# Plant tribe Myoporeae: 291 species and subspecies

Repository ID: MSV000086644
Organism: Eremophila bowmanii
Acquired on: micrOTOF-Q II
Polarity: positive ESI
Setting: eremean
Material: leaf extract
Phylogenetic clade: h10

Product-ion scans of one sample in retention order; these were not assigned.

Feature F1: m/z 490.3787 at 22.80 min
81.067 6
100.048 5
105.069 9
119.087 6
131.099 6
133.099 8
137.135 8
159.121 5
161.134 10
177.162 6
203.180 100
204.183 14

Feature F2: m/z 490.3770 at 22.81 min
81.071 5
95.085 4
99.080 4
105.067 7
109.098 5
119.083 5
133.106 3
137.136 6
145.093 3
147.116 7
161.134 11
169.123 3
201.160 3
203.179 100
204.187 18
215.120 3

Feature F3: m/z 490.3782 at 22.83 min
81.071 8
95.085 10
133.099 6
133.122 5
137.130 6
147.128 10
161.131 6
169.127 5
175.147 13
183.136 5
203.180 100
204.186 16
219.178 5

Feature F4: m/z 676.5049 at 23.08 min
143.100 5
150.152 5
251.201 17
251.253 7
252.225 6
261.202 11
273.221 10
279.207 10
291.236 8
293.202 7
301.216 23
301.250 15
305.246 13
319.229 39
320.228 13
337.236 100
337.287 21
338.246 28

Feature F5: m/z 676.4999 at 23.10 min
119.083 6
206.181 5
225.158 6
251.199 19
261.188 10
276.211 7
279.193 9
280.200 7
283.207 10
291.234 12
293.235 6
301.218 18
302.225 9
305.244 7
319.226 53
337.240 100
338.244 24
446.999 6

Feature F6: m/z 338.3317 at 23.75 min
69.070 77
71.090 18
81.071 28
83.086 100
85.102 29
95.086 42
97.062 20
97.102 88
100.077 39
107.084 28
109.103 42
111.080 23
111.116 36
114.094 28
121.099 20
125.094 28
125.130 14
128.106 22
135.117 19
139.111 23
142.118 13
149.130 16

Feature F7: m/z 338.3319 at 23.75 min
69.071 60
71.087 28
81.070 45
83.085 100
86.061 14
93.066 14
95.085 55
97.064 38
97.101 85
100.076 28
107.086 20
109.099 28
111.117 48
114.091 39
121.106 19
123.117 27
125.133 15
128.108 22
135.115 19
142.122 17
153.128 14
338.334 20

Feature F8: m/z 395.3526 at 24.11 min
67.055 6
69.068 6
81.069 14
83.087 6
95.084 6
105.071 5
107.087 5
109.099 16
133.098 6
137.134 6
145.104 13
147.117 8
149.135 6
159.121 15
173.130 8
174.139 5
227.194 6
248.251 5
289.285 7
376.257 100
377.265 68
378.267 10

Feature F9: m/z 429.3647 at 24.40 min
107.093 7
111.120 7
123.116 7
133.107 5
135.106 7
141.098 7
157.103 5
163.109 6
171.111 5
175.118 11
189.127 6
215.138 5
332.301 6
393.351 5
411.358 14
429.371 100

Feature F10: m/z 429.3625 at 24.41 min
77.051 5
81.070 11
85.107 5
108.087 5
109.101 10
123.117 5
135.123 5
149.144 6
155.105 8
161.098 5
175.105 5
189.129 7
201.164 7
243.203 5
393.353 7
394.365 5
411.373 13
429.369 100

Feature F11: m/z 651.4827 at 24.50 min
180.144 97
324.225 100
649.567 87

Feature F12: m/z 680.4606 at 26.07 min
538.909 4
551.350 5
607.396 21
608.387 11
663.457 100
664.465 39
665.468 7

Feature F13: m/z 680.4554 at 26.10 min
495.253 8
551.325 5
607.394 40
608.386 15
608.460 5
608.515 7
663.453 100
664.457 53
665.452 12

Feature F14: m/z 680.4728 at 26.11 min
495.250 4
551.330 7
607.395 36
608.391 19
663.453 100
664.457 54
665.454 6

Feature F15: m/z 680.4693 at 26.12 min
495.285 8
551.324 7
552.351 7
552.500 5
607.391 49
608.389 19
663.457 100
664.462 60
665.459 26
666.494 5

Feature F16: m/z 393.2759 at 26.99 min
209.124 3
302.216 3
376.262 100
376.383 6
377.264 30
378.264 4
